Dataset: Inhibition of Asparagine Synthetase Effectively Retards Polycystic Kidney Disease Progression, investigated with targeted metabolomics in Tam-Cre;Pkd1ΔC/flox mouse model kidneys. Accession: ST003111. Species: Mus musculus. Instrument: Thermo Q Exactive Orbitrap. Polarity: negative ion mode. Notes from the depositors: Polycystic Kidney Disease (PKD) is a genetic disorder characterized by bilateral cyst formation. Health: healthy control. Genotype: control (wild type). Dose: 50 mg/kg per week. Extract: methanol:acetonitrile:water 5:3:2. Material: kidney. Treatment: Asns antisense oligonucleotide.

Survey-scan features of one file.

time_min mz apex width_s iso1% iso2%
0.35 103.015 6.3e4 3 - -
0.35 75.009 4.1e5 2 - -
0.36 78.919 3.8e5 1 - -
0.37 74.025 3.6e5 1 - -
0.37 194.906 3.1e5 4 - -
0.37 72.009 2.0e5 4 - -
0.38 126.965 5.1e5 2 - -
0.38 147.959 1.0e5 4 - -
0.39 74.025 3.4e5 1 - -
0.39 134.895 2.4e5 4 - -
0.39 127.001 2.2e5 3 - -
0.39 94.981 1.2e5 8 - -
0.39 75.009 4.0e5 2 - -
0.40 121.030 8.6e4 3 - -
0.40 98.025 3.5e5 2 - -
0.40 117.929 1.8e5 19 - -
0.40 89.024 1.4e5 3 - -
0.41 97.041 2.1e5 1 - -
0.41 87.009 7.6e4 10 - -
0.42 126.965 5.1e5 2 - -
0.42 75.009 4.2e5 2 - -
0.42 74.025 3.8e5 2 - -
0.42 97.041 2.1e5 2 - -
0.42 115.040 9.6e4 4 - -
0.43 80.917 4.3e5 4 - -
0.43 115.051 3.5e5 2 - -
0.43 85.004 1.5e5 1 - -
0.44 98.025 3.5e5 1 - -
0.44 127.001 2.3e5 3 - -
0.44 126.965 5.1e5 2 - -
0.44 115.040 9.5e4 2 - -
0.45 74.025 3.5e5 2 - -
0.45 99.020 1.4e5 2 - -
0.45 109.041 1.2e5 5 - -
0.46 98.025 3.7e5 1 - -
0.46 97.041 2.2e5 1 - -
0.46 85.004 1.9e5 1 - -
0.46 115.040 8.8e4 3 - -
0.46 147.959 9.5e4 3 - -
0.49 141.017 5.5e5 9 - -
0.49 127.001 2.2e5 2 - -
0.49 97.041 2.1e5 2 - -
0.49 174.955 1.2e5 11 - -
0.49 121.030 9.7e4 3 - -
0.49 236.977 5.9e4 19 - -
0.50 177.968 1.7e5 11 - -
0.51 220.960 1.7e5 15 7 -
0.52 127.001 2.1e5 4 - -
0.52 134.895 1.6e5 2 - -
0.52 160.936 6.7e4 4 - -
0.52 194.906 3.0e5 8 - -
0.52 238.969 6.3e4 13 - -
0.52 176.970 6.3e4 12 - -
0.52 75.009 4.2e5 5 - -
0.52 115.051 3.5e5 6 - -
0.52 174.955 1.2e5 4 - -
0.52 109.041 1.2e5 3 - -
0.53 72.009 2.2e5 12 - -
0.53 177.968 1.8e5 3 - -
0.53 216.854 1.6e5 2 - -
0.53 236.971 3.9e5 15 - -
0.53 579.027 3.3e5 2 16 5
0.53 289.010 1.7e5 2 18 -
0.53 356.387 1.2e5 3 - -
0.53 563.044 9.9e4 2 63 -
0.53 546.076 7.3e4 2 53 -
0.53 222.956 6.7e4 16 - -
0.54 369.590 5.9e5 2 27 -
0.54 371.538 3.9e5 2 7 -
0.54 462.067 2.6e5 2 13 -
0.54 97.041 2.3e5 5 - -
0.54 78.959 1.2e5 1 - -
0.54 740.187 6.9e4 2 32 -
0.54 353.004 5.8e4 2 - -
0.54 80.917 4.7e5 6 - -
0.54 372.040 7.5e4 3 38 -
0.54 318.512 6.3e4 2 - -
0.54 377.034 5.8e4 2 - -
0.55 505.989 5.0e5 2 11 -
0.55 196.976 4.9e5 2 - -
0.55 74.025 4.2e5 8 - -
0.55 281.448 1.7e5 2 - -
0.55 359.545 9.0e4 2 27 -
0.55 334.026 8.5e4 2 - -
0.55 330.033 7.0e4 2 - -
0.55 621.929 5.3e4 3 - -
0.55 280.949 2.3e5 2 - -
0.55 115.040 1.3e5 5 - -
0.55 476.072 1.2e5 2 - -
0.55 272.089 7.8e4 2 - -
0.55 347.069 7.3e4 2 - -
0.55 301.526 6.5e4 2 - -
0.55 251.041 6.4e4 2 - -
0.55 144.960 6.2e4 2 - -
0.55 152.986 6.2e4 3 - -
0.55 166.975 5.7e4 2 - -
0.55 338.049 5.7e4 2 - -
0.56 275.088 6.2e5 2 11 -
0.56 402.995 5.7e5 3 - -
0.56 174.041 4.9e5 4 9 -
